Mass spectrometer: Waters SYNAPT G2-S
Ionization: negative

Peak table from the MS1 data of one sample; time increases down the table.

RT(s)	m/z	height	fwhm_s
290	481.002	9.1e2	12
290	171.103	8.0e2	15
294	435.223	1.5e3	12
294	315.826	1.2e3	94
294	179.883	1.0e3	45
294	152.895	8.1e2	195
294	181.054	5.1e2	33
294	800.841	3.5e2	36
297	285.040	1.6e3	33
297	164.072	1.2e3	74
297	321.729	8.5e2	20
297	681.071	7.4e2	20
297	321.752	7.4e2	37
297	321.579	6.8e2	33
297	321.791	6.0e2	25
297	320.036	4.5e2	20
297	271.834	4.2e2	57
297	472.777	3.7e2	32
297	321.506	3.2e2	24
302	582.924	1.7e3	32
302	359.020	1.2e3	25
302	480.999	1.1e3	25
302	321.623	1.0e3	32
302	321.691	9.8e2	36
302	404.175	9.6e2	25
302	373.150	8.7e2	28
302	321.665	7.8e2	40
302	321.679	7.4e2	45
302	598.893	6.7e2	24
302	702.872	5.7e2	32
302	427.008	5.6e2	25
302	321.595	5.1e2	24
302	631.184	4.8e2	143
302	420.968	4.2e2	20
302	527.086	3.6e2	45
302	405.027	3.4e2	20
302	321.323	2.8e2	25
302	321.431	2.7e2	32
306	268.037	1.4e3	17
306	287.150	1.3e3	40
